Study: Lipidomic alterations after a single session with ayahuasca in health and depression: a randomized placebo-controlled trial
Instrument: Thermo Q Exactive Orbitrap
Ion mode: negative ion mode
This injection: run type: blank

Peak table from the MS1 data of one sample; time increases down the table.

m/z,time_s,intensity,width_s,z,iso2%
108.9965,774,3.4e5,62,-,-
396.1464,774,3.4e5,44,-,-
367.1527,774,3.2e5,87,-,-
295.0954,774,3.1e5,50,-,-
279.1006,774,3.1e5,49,-,-
467.3131,774,2.9e5,8,-,-
293.0800,774,2.8e5,33,-,-
375.2388,774,2.3e5,15,-,-
351.1579,774,2.2e5,26,-,-
391.1532,774,1.8e5,8,-,-
214.1086,774,1.7e5,9,-,-
220.9810,774,1.7e5,4,-,-
347.2078,774,1.5e5,11,-,-
487.2905,774,1.4e5,7,-,-
309.1112,775,3.3e5,68,-,-
260.9463,775,3.2e5,17,-,-
411.2152,776,1.5e5,19,-,-
291.1005,776,1.5e5,10,-,-
385.2235,776,1.5e5,8,-,-
363.1217,777,2.0e5,24,-,-
380.1570,777,1.9e5,10,-,-
295.1316,777,1.8e5,7,-,-
337.1062,777,1.6e5,4,-,-
351.1217,778,3.4e5,102,-,-
206.9746,778,3.1e5,21,-,-
323.1266,778,2.3e5,46,-,-
286.9691,778,2.2e5,21,-,-
385.1874,778,2.1e5,11,-,-
425.1948,778,1.8e5,8,-,-
397.3320,778,1.7e5,7,-,-
351.1397,778,1.4e5,4,-,-
381.1685,779,3.3e5,72,-,-
519.1490,779,2.9e5,115,-,-
325.1423,779,2.6e5,48,-,-
214.1531,779,2.4e5,6,-,-
355.2855,779,2.2e5,6,-,-
509.2524,779,2.2e5,22,-,-
415.1743,779,2.1e5,6,-,-
407.1476,779,2.0e5,8,-,-
453.1901,779,1.7e5,10,-,-
383.1436,779,3.3e5,100,-,-
230.9148,779,2.3e5,9,-,-
225.9947,779,1.8e5,5,-,-
427.1736,779,1.7e5,3,-,-
297.1349,779,1.5e5,5,-,-
173.8857,780,3.5e5,17,-,-
369.1279,780,3.0e5,75,-,-
122.0329,780,2.0e5,11,-,-
438.1979,780,1.8e5,5,-,-
293.1163,780,1.7e5,12,-,-
328.1685,780,1.6e5,6,-,-
361.9891,780,1.5e5,5,-,-
330.1647,780,1.4e5,7,-,-
349.1422,781,2.8e5,77,-,-
241.0719,781,2.5e5,21,-,-
179.9556,781,2.0e5,22,-,-
275.1140,781,1.9e5,11,-,-
395.1660,781,1.8e5,15,-,-
339.1215,781,1.8e5,19,-,-
403.2702,781,1.8e5,6,-,-
146.8668,781,2.6e5,14,-,-
125.0608,781,1.7e5,6,-,-
363.1580,781,1.5e5,5,-,-
337.1423,782,3.2e5,49,-,-
211.9532,782,2.3e5,13,-,-
183.9308,782,1.8e5,9,-,-
433.2083,782,1.7e5,4,-,-
457.2452,782,1.7e5,4,-,-
253.1078,783,2.2e5,12,-,-
687.5723,783,2.1e5,7,-,-
449.1951,783,1.6e5,11,-,-
381.2048,783,1.6e5,6,-,-
561.2882,783,1.4e5,6,-,-
437.1948,784,2.5e5,30,-,-
377.1732,784,1.9e5,8,-,-
495.4417,784,1.5e5,4,-,-
451.2108,784,3.8e5,71,-,-
259.0824,784,2.5e5,27,-,-
144.8697,784,2.3e5,14,-,-
486.3098,784,2.0e5,9,-,-
531.2830,784,1.8e5,11,-,-
327.2177,784,1.6e5,9,-,-
197.9302,785,3.3e5,33,-,-
511.3305,785,2.6e5,28,-,-
182.9500,785,2.1e5,50,-,-
127.0401,785,2.0e5,8,-,-
397.2000,785,2.0e5,6,-,-
357.2283,785,1.8e5,11,-,-
399.2027,785,1.7e5,6,-,-
397.1621,786,2.5e5,69,-,-
175.0013,786,2.4e5,17,-,-
277.9362,786,2.3e5,29,-,-
357.1558,786,2.1e5,20,-,-
367.2616,786,2.0e5,11,-,-
299.2228,786,1.7e5,9,-,-
341.2229,786,1.7e5,34,-,-
742.5394,786,1.7e5,7,-,-
131.0713,786,1.9e5,15,-,-
112.0768,786,1.9e5,26,-,-
643.5550,786,1.7e5,7,-,-
